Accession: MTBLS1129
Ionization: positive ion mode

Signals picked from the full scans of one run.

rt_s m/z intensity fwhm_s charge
156 715.354 6.7e3 3 -
156 993.904 6.5e3 2 -
156 834.749 6.0e3 2 -
156 710.647 5.9e3 3 -
156 660.922 5.7e3 3 -
156 715.503 5.4e3 2 -
156 770.897 5.1e3 2 -
156 834.244 5.0e3 3 3
156 715.214 4.5e3 2 -
156 715.644 4.4e3 2 -
156 621.820 4.2e3 2 -
156 679.214 4.1e3 2 -
156 679.069 4.1e3 3 -
156 236.073 4.0e3 2 -
156 994.100 3.3e3 2 -
156 678.921 3.3e3 2 -
156 993.098 3.2e3 2 -
156 791.912 3.1e3 2 3
156 578.431 3.1e3 3 -
156 715.784 3.0e3 3 -
156 670.775 2.4e3 2 -
156 834.082 2.3e3 2 1
156 782.575 2.3e3 2 3
157 652.805 5.3e3 2 2
157 993.308 5.1e3 3 -
157 621.069 3.6e3 3 -
157 578.304 3.2e3 2 -
157 671.060 2.3e3 2 -
157 195.966 2.3e3 5 -
157 177.138 3.7e3 5 -
157 171.099 2.6e3 6 -
158 574.498 3.5e3 1 -
158 790.078 3.8e3 3 3
158 790.240 3.4e3 3 3
158 256.954 3.1e3 16 -
158 282.903 2.9e3 8 -
158 677.925 2.6e3 2 -
158 593.191 2.5e3 2 -
158 733.846 5.8e3 2 2
158 677.498 5.4e3 2 -
158 677.639 4.7e3 2 -
158 502.218 4.6e3 2 3
158 677.783 4.2e3 2 -
158 129.979 4.2e3 68 -
158 677.351 4.1e3 2 -
158 592.940 3.6e3 2 -
158 320.126 3.1e3 2 -
158 592.815 2.5e3 3 2
158 752.817 2.4e3 2 2
159 339.068 2.5e3 38 -
159 190.089 4.4e3 2 -
159 257.979 5.6e3 2 -
159 236.070 3.9e3 3 -
159 274.965 2.8e3 14 -
160 371.228 1.5e4 2 -
160 594.108 1.5e4 3 -
160 742.129 5.8e3 2 -
160 362.242 4.8e3 2 -
160 409.182 3.6e3 2 -
160 601.696 2.9e3 2 -
160 495.430 2.3e3 2 -
160 593.910 1.7e4 2 -
160 593.708 1.1e4 2 -
160 594.311 9.4e3 2 -
160 495.089 5.3e3 2 -
160 495.259 4.9e3 2 -
160 594.513 4.4e3 3 -
160 741.883 4.0e3 2 2
160 706.367 3.3e3 3 -
160 705.945 2.7e3 3 -
160 667.093 1.2e4 2 -
160 666.842 8.5e3 2 2
160 279.092 6.5e3 2 -
160 699.100 6.2e3 2 2
160 667.592 3.9e3 2 -
160 823.592 2.8e3 2 -
160 823.764 2.3e3 1 -
161 699.355 9.9e3 2 -
161 932.135 2.4e3 2 -
161 229.142 2.3e3 4 -
161 271.916 2.5e3 7 -
161 577.349 2.3e3 2 2
161 272.186 1.6e4 2 -
161 215.125 1.1e4 4 -
161 699.107 6.1e3 2 2
161 336.194 4.6e3 2 -
161 377.145 4.3e3 2 -
161 147.091 1.4e4 4 1
161 543.614 4.6e3 2 3
161 718.113 2.3e3 2 -
162 629.897 5.6e3 2 -
162 830.000 3.9e3 3 -
162 904.626 2.7e3 3 -
162 319.168 2.4e3 2 -
162 766.964 1.4e4 2 -
162 957.949 1.4e4 2 -
162 787.119 1.1e4 2 2
162 630.100 1.1e4 2 -
162 830.399 1.0e4 2 -
162 830.598 1.0e4 2 -
162 766.166 1.0e4 2 1
162 793.381 9.4e3 2 -
162 630.298 8.7e3 2 -
162 830.198 8.3e3 3 -
162 793.182 7.8e3 2 -
162 328.223 7.0e3 3 -
162 630.501 6.2e3 3 -
162 683.356 6.0e3 2 3
162 638.802 5.8e3 2 3
162 763.564 5.6e3 2 -
162 792.986 5.0e3 2 1
162 330.204 4.9e3 2 -
162 953.963 4.8e3 2 2
162 796.855 4.5e3 2 -
162 957.452 4.5e3 2 -
162 797.107 4.4e3 2 -
162 783.628 4.4e3 2 -
162 904.824 4.3e3 2 -
162 763.766 4.1e3 3 -
162 915.191 4.0e3 2 2
162 774.551 3.9e3 2 -
162 905.027 3.7e3 3 -
162 905.221 3.2e3 3 -
162 506.624 3.1e3 2 3
162 207.124 3.0e3 2 -
162 637.894 2.6e3 2 -
162 967.930 2.5e3 2 -
162 781.744 2.4e3 2 -
162 796.605 2.3e3 2 -
162 949.209 1.4e4 3 -
162 957.694 9.6e3 2 2
162 774.149 7.3e3 2 -
162 638.972 6.7e3 2 -
162 793.583 6.5e3 2 -
162 830.800 6.5e3 3 -
162 773.950 5.8e3 3 -
162 763.166 5.8e3 2 -
162 774.352 5.7e3 2 -
162 793.781 4.5e3 2 -
162 770.952 4.4e3 2 -
162 967.437 4.3e3 2 -
162 830.995 4.1e3 2 -
162 953.704 4.1e3 2 2
162 783.375 4.1e3 2 2
162 461.268 3.6e3 2 -
162 873.427 3.6e3 1 -
162 771.156 3.6e3 2 -
162 957.439 3.6e3 3 -
162 639.304 3.5e3 2 -
162 991.221 3.3e3 3 2
162 637.691 3.2e3 2 -
162 963.444 3.0e3 2 2
162 873.175 3.0e3 2 -
162 755.573 2.9e3 3 -
162 770.753 2.8e3 2 -
162 461.017 2.8e3 2 2
162 638.634 2.7e3 3 -
162 914.947 2.7e3 2 2
162 963.194 2.7e3 2 2
162 763.966 2.6e3 3 -
162 800.774 2.5e3 2 -
162 645.288 2.4e3 2 -
162 762.966 2.4e3 2 -
162 522.259 2.3e3 1 -
162 990.976 2.3e3 2 2
163 279.096 6.6e3 3 -
163 958.443 5.8e3 3 -
163 755.365 4.7e3 2 -
163 967.177 3.0e3 2 2
163 789.780 2.7e3 3 -
163 755.768 2.6e3 3 -
163 749.123 1.5e4 2 2
163 998.496 3.1e3 2 3
163 607.299 2.6e3 3 -
163 749.875 1.1e4 2 -
164 278.030 2.7e3 4 -
164 272.936 8.7e3 8 -
164 257.979 6.2e3 10 -
164 619.297 3.0e3 1 -
164 478.239 8.4e3 2 1
164 118.122 6.7e3 32 -
164 241.979 2.7e3 3 -
165 279.092 6.3e3 2 -
165 478.734 4.9e3 2 -
165 236.999 4.6e3 27 -
165 637.311 3.6e3 2 3
165 394.863 2.3e3 5 -
165 538.531 6.0e3 3 2
165 478.993 2.5e3 3 -
165 415.253 9.4e3 2 -
165 538.780 6.7e3 2 -
165 263.141 4.2e3 3 -
165 453.211 3.0e3 2 -
166 300.199 1.7e4 2 2
166 360.237 4.8e3 3 -
166 263.138 4.2e3 3 -
166 343.130 8.5e3 2 -
166 254.141 2.5e3 3 -
167 397.724 2.5e3 2 -
167 248.223 1.6e4 2 1
167 397.228 4.7e3 2 -
167 492.650 2.3e3 2 -
167 272.933 8.2e3 4 -
167 239.969 7.6e3 2 1
167 441.789 6.5e3 2 2
167 882.565 3.2e3 3 1
167 137.969 2.4e3 37 -
167 294.864 2.8e3 2 -
167 451.210 2.4e3 2 -
168 273.955 6.6e3 16 -
168 245.138 4.5e3 2 -
168 555.365 3.1e3 2 -
168 282.907 3.0e3 4 -
168 472.773 2.7e3 2 2
168 215.093 5.5e3 30 -
169 711.307 2.8e3 3 2
169 255.010 3.4e3 18 -
169 271.916 2.3e3 9 -
170 272.936 8.8e3 9 -
170 241.979 2.8e3 3 -
170 459.278 4.2e3 3 1
170 498.940 2.8e3 2 3
170 216.086 2.3e3 9 -
171 163.060 2.5e3 3 -
172 565.608 6.5e3 2 3
172 594.614 8.0e3 2 3
172 538.530 3.1e3 2 -
172 538.281 2.6e3 2 2
172 393.452 1.6e4 2 -
172 416.227 3.8e3 3 1
172 278.027 3.1e3 19 -
173 523.932 9.6e3 2 -
173 524.599 3.6e3 3 -
173 393.954 2.4e3 2 -
173 524.274 7.8e3 2 -
173 475.323 4.8e3 2 -
173 257.975 4.7e3 3 1
174 249.918 2.4e3 37 -
174 231.910 5.6e3 2 -
174 241.979 2.6e3 4 -
175 525.286 1.3e4 2 1
175 185.022 5.8e3 4 -
175 503.305 2.7e3 2 -
175 246.042 8.7e3 3 -
175 218.977 4.6e3 8 -
175 334.978 5.1e3 3 -
175 264.055 3.5e3 3 -
175 205.020 2.9e3 2 -
175 394.860 2.8e3 2 -
176 572.813 4.0e3 2 2
176 304.211 3.6e3 2 -
176 558.806 2.8e3 3 -
176 477.747 2.7e3 2 2
177 168.024 4.2e3 160 -
177 554.066 5.5e3 2 -
177 553.815 4.8e3 2 2
177 443.455 2.9e3 2 -
177 443.256 2.8e3 3 -
178 257.979 5.2e3 6 -
178 118.123 6.7e3 2 -
178 569.315 9.9e3 2 -
178 237.002 4.4e3 4 -
178 255.945 1.7e4 109 -
178 564.360 1.6e4 2 1
179 256.954 3.3e3 30 -
179 317.121 2.9e3 2 -
179 272.933 8.3e3 8 -
179 276.126 5.7e3 2 -
179 271.168 2.6e3 2 -
179 374.231 2.6e3 2 -
179 459.482 7.0e3 2 -
179 459.233 6.6e3 2 2
179 666.546 6.4e3 2 -
179 666.752 4.2e3 2 -
179 611.970 3.0e3 2 -
179 666.951 2.8e3 3 -
179 241.976 2.5e3 3 -
180 666.346 6.7e3 2 -
180 282.907 3.4e3 3 -
180 555.461 3.3e3 2 2
180 274.968 2.7e3 7 -
180 183.186 6.3e3 2 -
180 702.695 7.6e3 2 3
180 616.664 5.4e3 2 3
180 278.027 3.1e3 4 -
180 653.333 2.3e3 3 -
181 365.144 2.6e3 4 2
181 691.325 2.4e3 3 -
181 188.920 1.4e4 1 -
181 318.879 1.2e4 2 -
181 231.910 1.0e4 6 -
181 280.098 8.9e3 2 -
181 77.039 6.2e3 2 -
181 100.111 4.4e3 1 -
181 179.065 4.2e3 3 -
181 361.866 2.8e3 3 -
181 200.937 2.4e3 3 -
181 167.549 5.3e3 163 -
181 176.554 5.1e3 263 -
181 173.929 3.1e3 51 -
181 241.979 2.9e3 5 -
182 272.933 8.6e3 5 -
182 566.296 2.6e3 2 2
182 608.384 1.2e4 2 1
182 613.340 5.6e3 2 -
182 783.848 2.9e3 3 2
183 274.965 2.4e3 3 -
183 646.842 3.4e3 2 2
184 520.266 3.2e3 2 3
184 689.310 8.6e3 2 -
184 689.110 6.7e3 2 -
184 861.136 5.5e3 3 2
184 689.708 4.3e3 3 -
184 688.909 3.6e3 2 1
184 860.883 2.7e3 2 -
184 689.512 6.6e3 2 -
184 861.389 5.5e3 2 2
185 481.236 2.7e3 3 3
185 834.974 3.5e3 2 2
185 556.990 1.8e4 2 3
185 260.185 1.1e4 2 -
185 652.412 7.2e3 2 -
185 569.639 4.7e3 3 1
185 427.482 4.5e3 2 2
185 570.306 2.4e3 2 -
185 675.103 4.6e3 2 -
185 427.732 4.5e3 2 -
185 569.645 4.2e3 3 -
185 218.974 4.2e3 9 -
186 239.966 8.9e3 59 -
186 843.631 4.0e3 2 -
186 674.904 4.0e3 2 -
186 326.067 3.8e3 2 -
186 675.305 3.7e3 2 -
186 843.376 3.0e3 2 2
186 539.299 3.9e3 2 -
186 278.027 3.0e3 7 -
186 440.252 2.4e3 1 2
186 440.505 2.7e3 2 -
187 243.206 1.5e4 2 -
187 726.338 7.5e3 2 2
187 198.940 4.8e3 33 -
187 282.907 3.3e3 2 -
187 471.267 3.9e3 2 -
187 497.216 3.4e3 3 3
187 451.220 3.1e3 2 -
187 470.759 7.0e3 2 -
187 279.092 6.8e3 22 -
187 422.550 5.8e3 3 3
187 633.324 3.7e3 2 1
188 218.977 4.2e3 9 -
188 245.917 2.5e3 2 -
188 435.199 2.4e3 3 3
188 272.936 8.8e3 11 -
188 257.979 5.1e3 18 -
188 696.435 4.3e3 2 1
189 273.166 1.5e4 4 -
189 357.216 3.5e3 2 2
189 713.421 5.9e3 3 1
189 229.142 1.6e4 3 1
189 56.966 3.0e3 259 -
189 572.832 2.4e3 2 2
190 229.139 1.5e4 3 1
190 260.185 1.1e4 2 -
190 217.107 7.0e3 2 -
190 173.080 3.8e3 3 -
190 358.712 1.7e4 2 2
190 377.687 5.3e3 2 -
190 236.999 4.6e3 14 -
190 460.254 2.9e3 2 -
190 291.112 2.4e3 6 -
190 204.106 6.1e3 3 -
190 278.027 2.9e3 3 -
191 231.907 5.4e3 8 -
191 274.965 2.5e3 4 -
191 464.281 2.5e3 2 2
191 184.003 1.5e4 262 -
191 330.791 3.0e3 2 -
191 495.683 4.2e3 2 2
191 282.907 3.5e3 9 -
191 740.462 3.1e3 2 -
192 231.910 5.5e3 5 -
192 237.002 4.4e3 3 -
192 272.933 8.5e3 12 -
192 930.210 3.2e3 2 3
193 271.117 5.3e3 3 -
193 188.069 4.5e3 4 -
193 799.440 2.3e3 2 -
193 147.035 4.1e3 135 -
194 646.574 3.5e3 2 -
195 215.049 1.1e4 2 -
195 450.040 1.0e4 2 1
195 472.020 4.0e3 2 -
195 367.043 3.3e3 2 -
195 411.002 2.6e3 2 -
195 545.306 2.3e3 2 -
196 241.976 2.5e3 3 -
196 256.954 3.2e3 9 -
197 229.139 3.3e3 4 -
197 149.045 3.3e3 2 -
